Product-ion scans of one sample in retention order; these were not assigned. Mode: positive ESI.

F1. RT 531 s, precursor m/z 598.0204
peak_list:
  173.153: 1000
  233.174: 992
  298.740: 874
  115.112: 741
  175.132: 519
  596.488: 511
  269.720: 474
  231.196: 467
  327.761: 467
  174.155: 459
  405.323: 459
  241.205: 370
  289.235: 267
  176.936: 230
  272.202: 222
  231.131: 215
  270.218: 215
  337.107: 215
  430.289: 215
  214.162: 207
  117.090: 200
  328.260: 200
  101.098: 193
  185.134: 193
  330.248: 193
  481.862: 193
  186.126: 185
  301.218: 185

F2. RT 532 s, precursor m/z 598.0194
peak_list:
  173.152: 1000
  269.719: 425
  115.111: 401
  231.193: 345
  298.740: 323
  233.175: 306
  327.760: 188
  117.092: 185
  214.159: 185
  328.266: 173
  243.174: 168
  241.200: 155
  301.216: 155
  289.237: 147
  357.284: 143
  330.235: 136
  299.240: 135
  270.222: 133
  347.273: 133
  175.132: 130
  272.698: 128
  116.114: 112
  159.141: 112
  272.197: 112
  232.197: 111
  309.229: 93
  385.800: 93
  596.482: 90

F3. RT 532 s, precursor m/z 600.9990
peak_list:
  598.456: 1000
  598.954: 996
  365.134: 781
  173.152: 746
  233.176: 488
  117.091: 453
  231.196: 406
  597.955: 371
  175.133: 352
  298.740: 344
  269.717: 316
  599.459: 305
  243.177: 301
  347.284: 293
  214.153: 277
  241.202: 277
  327.764: 273
  174.158: 266
  299.240: 266
  328.266: 266
  330.239: 227
  289.234: 219
  301.715: 219
  366.142: 215
  115.111: 207
  262.716: 199
  270.222: 180
  115.076: 172

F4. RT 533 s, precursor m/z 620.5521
peak_list:
  617.437: 1000
  616.932: 792
  617.932: 778
  609.428: 667
  173.153: 653
  337.100: 639
  608.917: 583
  612.464: 569
  618.475: 486
  618.943: 486
  322.901: 431
  618.422: 417
  394.349: 389
  617.282: 389
  116.114: 375
  283.732: 375
  356.775: 375
  366.139: 375
  597.958: 375
  617.816: 375
  612.977: 361
  613.467: 347
  618.141: 347
  107.965: 333
  569.452: 333
  307.143: 319
  341.280: 319
  587.450: 319

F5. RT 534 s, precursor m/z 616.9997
peak_list:
  337.104: 1000
  173.155: 970
  608.420: 879
  612.477: 742
  613.436: 652
  231.197: 500
  309.283: 500
  615.497: 470
  233.178: 439
  363.256: 424
  251.168: 409
  338.228: 409
  99.083: 394
  207.134: 379
  309.702: 379
  598.532: 379
  176.125: 349
  250.264: 349
  309.727: 349
  345.140: 349
  610.421: 349
  539.428: 333
  613.924: 333
  365.126: 318
  614.453: 318

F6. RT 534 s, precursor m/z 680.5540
peak_list:
  365.135: 1000
  337.104: 490
  663.453: 254
  366.138: 224
  383.140: 163
  495.259: 120
  664.458: 110
  338.107: 109
  327.076: 99
  367.140: 75
  440.213: 65
  439.204: 59
  665.463: 54
  384.145: 44
  496.265: 34
  307.108: 27
  611.418: 27
  251.043: 25
  607.387: 25
  348.264: 23
  329.086: 21
  366.190: 21
  397.248: 21

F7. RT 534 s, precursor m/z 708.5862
peak_list:
  365.136: 1000
  366.137: 325
  663.452: 252
  383.141: 249
  495.267: 206
  439.202: 178
  327.076: 82
  664.458: 76
  440.207: 56
  367.142: 40
  307.103: 39
  496.270: 36
  611.432: 34
  607.395: 32
  365.313: 31
  441.213: 30
  147.115: 26
  301.114: 26
  384.137: 26
  608.392: 26
  665.453: 26
  115.135: 24
  175.126: 24
  193.121: 24
  260.029: 24
  277.219: 24
  337.120: 24
  385.153: 24

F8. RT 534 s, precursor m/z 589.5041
peak_list:
  173.154: 1000
  115.111: 345
  233.174: 310
  231.196: 292
  175.134: 230
  117.091: 199
  407.297: 170
  291.216: 157
  587.755: 156
  174.155: 137
  337.106: 132
  349.258: 129
  465.343: 101
  586.767: 93
  261.210: 91
  586.438: 87
  581.097: 86
  289.237: 83
  231.157: 79
  587.108: 76
  388.281: 73
  580.754: 72
  284.265: 67
  377.292: 67
  137.103: 66
  292.219: 66
  524.381: 65
  580.433: 63

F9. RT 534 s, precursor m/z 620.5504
peak_list:
  617.443: 1000
  616.939: 732
  618.434: 577
  617.933: 470
  173.155: 423
  115.111: 389
  618.500: 362
  305.198: 302
  359.254: 289
  612.477: 289
  611.968: 275
  117.090: 242
  618.926: 235
  337.111: 228
  608.920: 228
  609.423: 188
  329.191: 181
  501.894: 181
  241.195: 175
  297.238: 175
  574.755: 175
  157.118: 168
  231.197: 168
  269.711: 168
  617.848: 168
  386.301: 161

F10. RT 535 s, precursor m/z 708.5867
peak_list:
  365.136: 1000
  663.453: 203
  439.201: 185
  664.457: 172
  366.137: 166
  383.140: 141
  327.082: 136
  495.262: 136
  496.267: 83
  440.211: 70
  367.134: 64
  706.569: 46
  607.389: 45
  665.448: 38
  384.147: 36
  307.110: 34
  105.074: 33
  441.212: 33
  625.922: 30
  308.332: 29
  405.305: 29
  251.041: 28
  640.918: 28
  694.297: 28
  497.268: 27
  529.281: 27
  365.215: 26
  648.379: 26

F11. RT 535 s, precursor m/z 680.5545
peak_list:
  365.136: 1000
  337.104: 651
  663.455: 418
  366.137: 309
  383.143: 279
  439.201: 242
  664.460: 232
  495.267: 124
  327.076: 123
  338.105: 112
  384.144: 91
  665.461: 88
  440.208: 82
  367.141: 60
  339.102: 54
  496.268: 54
  307.101: 44
  607.402: 42
  363.174: 37
  441.210: 36
  680.554: 35
  261.109: 32
  666.456: 30
  328.082: 29
  611.920: 28
  608.397: 27
  251.048: 26
  472.862: 23

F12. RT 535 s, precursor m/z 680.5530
peak_list:
  365.135: 1000
  663.455: 559
  337.104: 528
  366.139: 241
  664.456: 229
  383.142: 215
  439.203: 158
  327.077: 113
  495.269: 100
  384.142: 90
  440.209: 80
  367.140: 78
  665.463: 78
  680.546: 63
  338.107: 60
  607.391: 54
  251.048: 44
  328.079: 42
  496.270: 37
  385.147: 27
  214.155: 26
  441.207: 26
  608.383: 24
  611.926: 24
  339.111: 24
  335.173: 23
  308.112: 21
  678.465: 20

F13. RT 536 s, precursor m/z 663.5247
peak_list:
  327.078: 1000
  383.142: 887
  439.206: 481
  440.210: 438
  607.385: 438
  384.144: 425
  551.337: 425
  328.081: 306
  608.386: 306
  307.114: 294
  609.406: 244
  173.154: 237
  233.173: 237
  184.888: 212
  251.043: 206
  298.727: 181
  245.161: 175
  290.239: 162
  243.172: 156
  244.162: 156
  322.908: 156
  135.115: 150
  175.133: 150
  327.771: 150
  496.267: 150
  269.710: 144
  349.165: 144
  99.079: 137

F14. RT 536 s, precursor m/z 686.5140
peak_list:
  611.418: 1000
  619.913: 775
  665.468: 775
  214.154: 750
  517.382: 750
  666.458: 750
  608.938: 675
  684.493: 675
  159.151: 650
  385.156: 650
  408.248: 650
  310.293: 625
  147.081: 600
  161.103: 600
  365.133: 600
  611.955: 600
  679.493: 600
  151.106: 575
  291.212: 575
  612.430: 575
  284.274: 550
  373.225: 550
  610.386: 550
  619.408: 550
  215.162: 525
  519.361: 525
  91.055: 500
  101.056: 500

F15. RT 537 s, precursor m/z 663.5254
peak_list:
  607.390: 1000
  383.140: 951
  327.078: 762
  439.201: 462
  328.081: 359
  608.394: 350
  251.045: 323
  440.207: 318
  551.327: 296
  495.268: 251
  611.434: 247
  117.091: 220
  231.198: 197
  233.177: 197
  337.100: 188
  619.915: 179
  496.271: 175
  384.141: 157
  323.151: 148
  607.952: 135
  244.184: 126
  363.169: 126
  612.445: 121
  173.152: 117
  516.357: 117
  661.977: 117
  186.122: 112
  215.141: 112

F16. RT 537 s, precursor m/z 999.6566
peak_list:
  337.104: 1000
  338.110: 278
  685.440: 147
  686.437: 142
  339.114: 90
  687.440: 69
  909.281: 43
  243.179: 41
  664.441: 38
  786.061: 38
  784.106: 37
  663.681: 34
  183.103: 32
  232.927: 32
  404.997: 32
  603.402: 32
  332.861: 29
  355.259: 29
  593.911: 29
  611.905: 29
  691.293: 29

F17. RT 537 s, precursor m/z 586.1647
peak_list:
  173.153: 1000
  175.129: 518
  233.173: 405
  117.091: 363
  115.112: 349
  407.302: 268
  578.766: 260
  580.758: 243
  291.216: 236
  580.431: 232
  584.441: 187
  234.179: 183
  231.194: 180
  579.105: 172
  349.259: 162
  581.100: 137
  465.345: 127
  283.265: 123
  554.423: 120
  261.204: 116
  272.190: 116
  523.388: 113
  301.711: 109
  539.426: 106

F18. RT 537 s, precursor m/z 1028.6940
peak_list:
  365.135: 1000
  366.137: 263
  685.439: 87
  243.942: 61
  785.556: 53
  285.026: 51
  368.161: 49
  687.447: 49
  236.005: 47
  611.423: 47
  785.030: 47
  155.109: 43
  181.948: 43
  339.098: 43
  365.028: 43
  735.523: 43
  269.713: 40
  496.293: 40
  723.543: 40
  1005.287: 40
  1025.815: 40
  105.033: 38
  364.959: 38
  243.098: 34
  686.440: 26

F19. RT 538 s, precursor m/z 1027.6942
peak_list:
  365.136: 1000
  685.438: 309
  366.137: 302
  495.270: 78
  686.439: 75
  365.194: 64
  440.208: 58
  439.204: 53
  214.966: 49
  611.428: 47
  663.430: 47
  146.111: 45
  778.548: 44
  367.145: 40
  875.635: 40
  189.940: 38
  216.933: 38
  243.093: 38
  263.065: 38
  505.821: 38
  611.925: 38
  284.268: 36
  302.025: 36
  321.281: 36
  331.210: 36
  383.142: 36
  555.720: 36
  608.840: 36

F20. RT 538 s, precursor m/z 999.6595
peak_list:
  337.103: 1000
  338.106: 225
  685.433: 208
  686.444: 99
  339.109: 76
  687.433: 62
  663.463: 48
  704.445: 48
  310.301: 39
  665.485: 36
  996.694: 36
  173.156: 34
  396.159: 34
  442.225: 34
  505.356: 34
  688.432: 34
  685.560: 33
  213.148: 31
  227.126: 31
  375.845: 31
  188.067: 29
  340.114: 29
  343.082: 29
  995.791: 29
  335.177: 23
  997.734: 20

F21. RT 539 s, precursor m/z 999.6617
peak_list:
  337.105: 1000
  338.108: 355
  685.442: 173
  686.435: 66
  339.114: 63
  687.456: 45
  337.182: 35
  545.118: 29
  333.948: 26
  384.143: 25
  580.905: 25
  630.776: 25
  870.483: 25
  229.120: 24
  611.427: 24
  673.784: 24
  843.085: 24
  159.133: 23
  192.949: 22
  671.474: 22
  289.186: 21
  337.156: 21
  344.217: 21
  344.863: 21
  635.298: 21
  919.320: 21

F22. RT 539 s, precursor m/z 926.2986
peak_list:
  922.013: 1000
  923.024: 380
  261.111: 331
  173.154: 303
  115.110: 296
  117.089: 260
  685.433: 222
  231.197: 187
  924.020: 166
  924.537: 162
  175.132: 120
  233.174: 116
  337.100: 113
  243.172: 99
  733.513: 88
  923.425: 88
  121.103: 81
  135.108: 81
  377.280: 81
  924.259: 81
  174.158: 77
  262.149: 77
  273.251: 77
  307.279: 77
  309.278: 77
  312.297: 77
  565.441: 77
  779.580: 77

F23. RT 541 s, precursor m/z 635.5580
peak_list:
  626.976: 1000
  231.195: 560
  627.483: 452
  117.089: 428
  632.565: 361
  173.152: 307
  233.174: 307
  630.451: 271
  115.110: 247
  627.975: 247
  269.713: 229
  632.600: 223
  629.948: 175
  633.433: 175
  632.442: 169
  283.271: 163
  340.945: 157
  272.197: 151
  399.307: 151
  632.953: 151
  633.095: 151
  175.128: 145
  204.171: 145
  214.154: 145
  251.174: 145
  298.731: 145
  345.246: 145
  357.286: 145

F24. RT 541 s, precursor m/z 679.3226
peak_list:
  365.135: 1000
  337.104: 474
  663.455: 409
  366.139: 281
  664.458: 187
  383.140: 186
  439.203: 163
  338.104: 134
  327.079: 124
  384.142: 109
  495.265: 106
  440.209: 56
  307.111: 43
  665.461: 42
  251.047: 40
  607.389: 40
  496.269: 38
  328.081: 30
  132.092: 26
  367.140: 24
  283.266: 21
  284.268: 21
  385.146: 21

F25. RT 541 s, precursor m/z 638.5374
peak_list:
  635.489: 1000
  635.992: 658
  627.474: 380
  636.491: 319
  626.975: 291
  636.986: 182
  173.151: 177
  117.091: 142
  337.104: 134
  291.223: 121
  325.192: 111
  311.215: 106
  630.428: 101
  115.076: 94
  622.529: 86
  629.957: 84
  243.172: 81
  298.740: 81
  444.817: 73
  631.015: 73
  330.238: 68
  628.969: 68
  241.195: 66
  636.714: 66
  109.102: 63
  175.122: 63
  302.242: 63
  415.328: 63

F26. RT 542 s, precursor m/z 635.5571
peak_list:
  626.978: 1000
  627.473: 689
  629.456: 487
  173.153: 443
  628.485: 443
  115.113: 373
  627.976: 325
  117.092: 254
  233.175: 224
  633.436: 219
  632.565: 206
  269.715: 202
  175.132: 197
  298.741: 193
  327.760: 193
  629.968: 193
  234.175: 184
  283.261: 180
  231.195: 167
  628.985: 167
  405.321: 154
  365.129: 145
  369.262: 140
  289.243: 136
  629.138: 136
  633.545: 136
  629.390: 132
  563.383: 127

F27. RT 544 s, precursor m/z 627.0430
peak_list:
  173.153: 1000
  231.196: 491
  624.796: 479
  115.111: 434
  233.174: 394
  269.718: 394
  625.126: 391
  298.743: 376
  117.091: 374
  327.759: 298
  272.197: 256
  174.158: 241
  243.177: 238
  270.223: 226
  289.236: 213
  625.472: 193
  618.467: 188
  234.183: 163
  619.786: 153
  299.243: 145
  309.278: 143
  349.256: 143
  405.315: 143
  330.239: 140
  356.784: 138
  328.267: 128
  618.131: 125
  309.226: 115

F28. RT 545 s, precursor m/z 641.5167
peak_list:
  638.469: 1000
  637.967: 903
  638.970: 750
  639.471: 294
  639.971: 108
  173.152: 103
  629.961: 85
  629.453: 71
  243.178: 54
  231.193: 52
  630.453: 46
  330.230: 44
  185.135: 44
  115.112: 41
  371.239: 39
  214.154: 35
  117.091: 34
  301.224: 29
  430.284: 26
  116.115: 25
  174.153: 24
  301.724: 24
  359.759: 24
  503.355: 23
  272.196: 23

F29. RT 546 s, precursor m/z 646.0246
peak_list:
  255.230: 1000
  337.104: 869
  283.265: 440
  173.154: 408
  256.234: 340
  637.456: 325
  642.439: 304
  365.137: 293
  644.470: 293
  641.944: 283
  642.821: 272
  641.004: 251
  642.472: 246
  637.951: 225
  644.139: 220
  627.465: 209
  117.092: 204
  309.281: 199
  291.211: 188
  311.294: 188
  339.750: 178
  231.190: 168
  410.272: 157
  175.139: 147
  544.369: 141
  640.798: 141
  641.508: 141
  643.168: 141

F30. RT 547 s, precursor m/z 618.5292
peak_list:
  173.153: 1000
  175.130: 548
  233.174: 532
  291.217: 476
  115.111: 400
  117.090: 344
  231.197: 280
  349.260: 240
  616.443: 188
  231.159: 168
  310.280: 156
  159.137: 148
  234.179: 144
  289.235: 144
  407.296: 136
  309.272: 128
  174.156: 120
  290.239: 120
  311.226: 116
  347.211: 112
  101.102: 108
  115.076: 104
  323.237: 104
  365.132: 104
  133.088: 100
  166.128: 100
  338.101: 100
  359.767: 100

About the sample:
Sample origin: Homo sapiens
Instrument: maXis
Material: skin swab
Study: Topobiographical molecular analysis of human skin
